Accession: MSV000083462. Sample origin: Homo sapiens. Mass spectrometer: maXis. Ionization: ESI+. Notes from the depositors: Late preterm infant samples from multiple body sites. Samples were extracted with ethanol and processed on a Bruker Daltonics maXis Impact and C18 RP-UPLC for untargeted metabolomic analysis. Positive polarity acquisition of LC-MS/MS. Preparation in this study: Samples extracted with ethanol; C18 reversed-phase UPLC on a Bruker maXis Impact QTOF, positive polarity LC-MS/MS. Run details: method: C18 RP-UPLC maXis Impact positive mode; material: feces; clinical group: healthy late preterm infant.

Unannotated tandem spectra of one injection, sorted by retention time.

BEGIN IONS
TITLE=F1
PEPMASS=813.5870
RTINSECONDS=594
117.092 44
157.102 31
175.133 100
186.128 58
313.202 27
331.208 28
387.236 27
389.250 27
390.257 32
447.291 43
503.320 24
505.339 73
563.385 49
564.378 25
621.418 53
679.462 61
738.522 24
END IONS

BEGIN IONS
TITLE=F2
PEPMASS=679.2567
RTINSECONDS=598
337.106 47
338.108 9
365.137 100
366.140 23
367.145 3
END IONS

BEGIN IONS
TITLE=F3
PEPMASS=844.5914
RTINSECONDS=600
99.081 2
115.078 2
117.091 5
157.103 7
175.130 3
215.147 4
233.175 2
244.167 2
331.205 2
337.105 2
389.253 4
447.295 6
563.381 5
564.378 2
621.415 3
679.456 3
737.517 3
795.543 3
844.587 100
END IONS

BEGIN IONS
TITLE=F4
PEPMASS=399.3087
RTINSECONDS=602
115.965 13
133.974 4
399.312 100
END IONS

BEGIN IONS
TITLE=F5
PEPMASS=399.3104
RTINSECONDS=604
115.965 12
116.973 7
117.962 4
199.075 5
399.310 100
END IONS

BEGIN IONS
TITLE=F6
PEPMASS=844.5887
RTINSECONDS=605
117.090 4
157.104 3
175.134 3
186.131 3
244.169 2
331.209 3
389.262 3
447.298 4
448.294 3
505.346 2
563.381 3
621.423 5
622.441 2
679.466 3
680.467 3
737.510 2
844.588 100
END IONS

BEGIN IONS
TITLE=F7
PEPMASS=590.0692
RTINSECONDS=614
155.075 4
232.111 4
249.064 4
264.270 12
365.149 7
539.273 4
559.031 4
590.068 100
END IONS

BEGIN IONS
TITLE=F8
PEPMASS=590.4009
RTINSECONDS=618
174.072 8
175.070 6
204.094 6
232.116 7
251.054 6
264.270 6
307.106 6
438.289 8
447.286 7
505.335 5
539.271 6
563.369 6
590.405 100
END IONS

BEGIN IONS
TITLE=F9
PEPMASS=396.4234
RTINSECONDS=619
115.963 7
116.970 4
159.119 4
172.172 13
200.202 4
256.266 4
284.289 5
396.422 100
END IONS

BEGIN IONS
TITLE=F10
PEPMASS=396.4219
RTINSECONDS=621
88.076 4
115.964 4
133.974 3
144.140 13
200.202 3
284.294 3
396.422 100
END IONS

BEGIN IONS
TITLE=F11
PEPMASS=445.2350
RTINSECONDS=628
179.067 7
315.099 5
389.169 10
443.334 100
445.235 20
END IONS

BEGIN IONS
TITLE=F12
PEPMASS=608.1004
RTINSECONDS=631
174.074 89
175.068 36
203.091 100
232.113 85
233.110 35
261.136 50
307.100 35
389.255 56
390.251 36
447.293 53
525.856 49
563.378 55
564.375 42
583.901 42
605.431 42
END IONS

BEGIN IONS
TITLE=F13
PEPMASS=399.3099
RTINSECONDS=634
105.033 6
115.964 6
116.974 4
133.977 10
149.986 4
399.309 100
END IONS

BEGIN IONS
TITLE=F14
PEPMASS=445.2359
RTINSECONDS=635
259.037 5
315.097 14
333.106 9
389.166 18
390.168 6
443.287 6
443.336 100
445.232 32
END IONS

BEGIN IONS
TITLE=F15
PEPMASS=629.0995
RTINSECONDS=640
99.081 4
115.077 5
117.089 3
251.056 4
380.244 3
387.233 3
389.248 4
409.270 4
438.288 4
447.295 9
505.338 7
563.371 7
564.390 4
621.424 4
629.095 100
END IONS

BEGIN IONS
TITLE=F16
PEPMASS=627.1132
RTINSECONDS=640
389.252 3
478.004 4
505.334 4
542.009 10
559.021 3
560.025 4
623.037 9
624.036 100
625.034 15
END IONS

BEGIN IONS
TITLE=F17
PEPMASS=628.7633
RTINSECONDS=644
155.082 5
157.124 3
174.070 5
175.132 3
203.091 4
232.113 6
249.065 3
261.137 3
331.209 4
371.241 3
380.250 5
389.253 7
409.272 4
429.284 3
438.290 4
447.298 10
467.313 3
505.339 8
563.376 7
564.372 3
621.417 5
628.763 100
END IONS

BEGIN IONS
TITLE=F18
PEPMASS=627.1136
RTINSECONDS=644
174.072 5
232.112 3
409.262 3
447.299 4
542.011 10
560.021 3
623.035 10
624.036 100
625.039 12
END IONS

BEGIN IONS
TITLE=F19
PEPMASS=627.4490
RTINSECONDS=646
232.115 3
380.247 4
389.251 3
395.971 3
447.297 3
467.310 3
505.338 4
540.015 3
542.013 8
560.023 6
623.040 5
624.034 100
625.036 14
END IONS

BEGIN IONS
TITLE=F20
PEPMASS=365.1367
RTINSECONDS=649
243.100 11
365.136 100
END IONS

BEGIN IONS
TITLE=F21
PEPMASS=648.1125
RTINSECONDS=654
87.044 3
117.091 8
155.079 5
232.112 5
233.176 6
337.104 77
338.110 13
351.233 4
389.257 7
409.270 9
409.771 3
438.287 9
438.791 3
445.273 4
447.294 15
467.302 5
505.339 4
563.372 3
564.383 5
603.410 4
621.425 12
648.112 100
END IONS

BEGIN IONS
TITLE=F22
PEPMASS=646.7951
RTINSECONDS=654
115.078 7
117.091 7
155.081 8
175.134 6
204.090 6
232.117 7
337.106 100
338.112 8
380.254 8
389.248 13
409.267 13
438.287 8
447.295 14
467.311 7
496.329 12
505.338 18
525.355 8
525.851 7
554.368 11
563.384 14
564.381 7
621.427 8
END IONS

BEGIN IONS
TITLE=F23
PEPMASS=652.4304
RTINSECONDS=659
174.073 5
203.094 3
337.104 100
338.109 21
339.109 5
505.346 3
621.424 5
648.779 17
649.115 26
649.447 9
649.797 3
END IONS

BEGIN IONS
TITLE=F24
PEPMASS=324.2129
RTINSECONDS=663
115.964 35
116.973 41
133.975 9
137.002 10
210.885 28
215.890 23
220.868 23
228.892 38
230.874 16
231.903 11
233.900 100
234.900 12
235.896 9
238.877 70
240.876 11
243.885 36
246.903 18
251.912 53
256.887 38
261.894 69
263.893 9
279.905 29
END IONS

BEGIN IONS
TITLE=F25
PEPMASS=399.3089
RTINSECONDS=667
115.964 12
116.972 5
117.960 3
133.975 5
373.964 3
396.421 6
399.309 100
END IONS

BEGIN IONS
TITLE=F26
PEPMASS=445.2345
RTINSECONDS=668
179.069 16
259.031 9
315.098 8
333.109 16
389.173 18
443.256 6
443.337 100
445.235 49
END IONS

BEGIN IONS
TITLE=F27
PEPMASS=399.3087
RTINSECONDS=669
115.965 17
116.972 5
117.960 7
133.976 5
149.984 8
174.991 4
397.290 4
399.308 100
END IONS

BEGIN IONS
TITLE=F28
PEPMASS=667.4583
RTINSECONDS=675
99.081 3
117.090 4
157.103 3
186.124 3
232.114 3
313.199 4
371.242 3
380.249 4
389.252 8
409.274 7
429.288 3
438.296 3
447.291 11
467.308 5
496.333 4
505.337 7
525.349 4
525.854 3
563.373 5
621.431 6
622.423 3
667.459 100
END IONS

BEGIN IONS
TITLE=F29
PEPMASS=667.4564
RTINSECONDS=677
117.091 6
157.104 4
174.076 4
186.126 5
215.146 5
351.231 4
380.245 6
389.255 10
390.259 5
409.267 5
438.292 5
447.298 9
448.297 4
467.311 5
496.335 3
505.339 6
525.854 4
554.383 3
563.377 11
621.423 6
622.427 3
667.459 100
END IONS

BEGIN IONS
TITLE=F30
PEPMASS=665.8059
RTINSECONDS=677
117.090 59
175.133 30
186.121 32
351.219 26
380.249 56
389.252 100
409.269 50
409.765 24
438.290 54
438.790 48
447.287 52
467.317 42
467.809 34
495.320 32
496.329 63
496.835 30
505.334 55
525.357 38
551.335 30
563.378 40
564.384 25
621.413 43
END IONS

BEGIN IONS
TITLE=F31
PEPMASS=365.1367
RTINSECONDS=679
363.212 6
365.136 100
END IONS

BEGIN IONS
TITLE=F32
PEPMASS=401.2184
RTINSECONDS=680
115.964 35
116.969 6
117.958 9
133.976 10
147.116 6
177.983 5
248.068 5
337.992 6
352.679 23
353.185 14
353.679 15
399.309 100
END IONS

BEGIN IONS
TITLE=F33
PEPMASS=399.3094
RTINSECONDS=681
115.965 11
116.972 4
133.974 8
191.143 4
264.102 7
352.680 17
397.298 5
399.309 100
END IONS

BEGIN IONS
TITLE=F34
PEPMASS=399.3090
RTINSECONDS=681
115.965 16
116.974 5
117.958 8
133.974 6
149.986 4
352.678 7
353.678 4
373.974 4
393.971 4
395.980 4
397.292 4
399.308 100
END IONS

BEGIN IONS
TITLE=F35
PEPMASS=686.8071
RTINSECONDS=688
117.092 8
174.072 6
175.133 7
186.122 8
203.095 6
233.176 9
380.749 5
389.248 14
409.271 6
409.772 8
438.292 13
447.293 11
467.309 8
496.337 8
496.838 8
505.334 10
525.357 6
554.871 6
621.421 8
679.453 7
686.808 100
END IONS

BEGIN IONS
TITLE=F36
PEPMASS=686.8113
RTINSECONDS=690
115.075 6
117.091 7
157.102 7
157.124 6
175.134 7
183.079 5
186.124 6
380.754 5
389.254 10
409.266 11
438.292 6
447.293 14
467.315 12
468.310 5
496.328 6
505.334 9
525.352 6
563.380 7
621.422 10
679.458 10
680.475 6
686.807 100
END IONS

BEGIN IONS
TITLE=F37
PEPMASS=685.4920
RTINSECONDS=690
99.082 32
108.090 32
117.092 56
157.102 32
232.113 37
244.165 39
380.254 37
380.748 35
389.253 72
409.269 74
409.758 32
438.291 58
438.786 32
447.294 100
496.328 38
505.333 58
506.340 40
525.349 34
563.387 55
621.423 30
679.462 60
END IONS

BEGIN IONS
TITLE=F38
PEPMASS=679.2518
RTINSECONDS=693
117.091 6
157.104 4
337.105 51
338.104 7
339.286 4
351.226 4
365.136 100
366.143 16
380.242 9
389.245 6
409.275 6
438.289 4
438.789 4
447.290 9
448.296 4
467.318 6
496.332 8
505.335 7
525.353 5
621.424 4
677.447 4
END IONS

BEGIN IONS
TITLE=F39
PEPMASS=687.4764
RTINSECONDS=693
117.091 9
175.134 14
232.113 7
233.175 9
371.244 9
380.244 18
389.256 9
390.262 8
409.271 11
438.291 9
447.299 12
448.289 8
467.306 6
467.810 7
487.329 7
496.335 6
496.838 9
505.335 14
563.380 13
621.424 10
679.462 14
687.476 100
END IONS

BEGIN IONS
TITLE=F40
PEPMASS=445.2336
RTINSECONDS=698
179.068 11
259.035 10
315.095 8
333.110 12
389.172 16
443.336 100
445.234 41
END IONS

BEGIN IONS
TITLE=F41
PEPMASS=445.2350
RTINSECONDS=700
133.974 4
179.067 13
259.034 5
315.100 12
333.105 7
389.174 16
443.260 5
443.337 100
445.237 37
END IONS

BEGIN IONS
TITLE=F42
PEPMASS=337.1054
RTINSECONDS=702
158.021 5
335.186 18
337.105 100
END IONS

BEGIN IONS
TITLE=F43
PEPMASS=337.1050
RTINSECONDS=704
93.071 5
185.011 7
335.182 18
337.105 100
END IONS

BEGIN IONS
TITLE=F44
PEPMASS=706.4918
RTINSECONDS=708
99.081 4
117.093 4
175.131 4
313.197 4
365.137 81
366.140 11
380.242 4
389.250 6
409.268 7
438.290 6
447.294 7
496.328 6
554.373 7
583.394 4
621.431 8
679.460 7
706.490 100
END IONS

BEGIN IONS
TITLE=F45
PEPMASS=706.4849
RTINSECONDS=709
117.093 4
215.142 5
365.137 73
366.140 13
380.248 6
389.248 4
409.266 10
438.291 6
447.294 4
467.314 11
467.805 4
496.338 7
496.825 6
505.336 6
525.359 5
563.374 4
621.426 5
679.463 4
706.490 100
END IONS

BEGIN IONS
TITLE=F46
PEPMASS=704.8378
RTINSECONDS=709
175.134 10
365.136 100
366.144 17
389.250 8
409.268 5
438.292 11
447.293 8
467.308 7
496.335 6
496.831 5
621.427 9
669.956 5
679.462 13
END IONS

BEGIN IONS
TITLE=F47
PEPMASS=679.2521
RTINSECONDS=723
337.105 58
338.108 9
365.135 100
366.140 24
367.141 5
END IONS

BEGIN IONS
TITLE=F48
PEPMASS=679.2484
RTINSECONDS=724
337.105 50
338.109 8
365.136 100
366.140 22
367.138 4
END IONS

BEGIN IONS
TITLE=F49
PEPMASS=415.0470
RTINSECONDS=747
105.033 34
106.039 4
149.059 100
150.064 9
150.983 9
168.993 3
177.001 4
195.009 9
212.986 10
238.999 19
240.000 3
257.012 4
265.021 6
283.025 20
284.033 3
END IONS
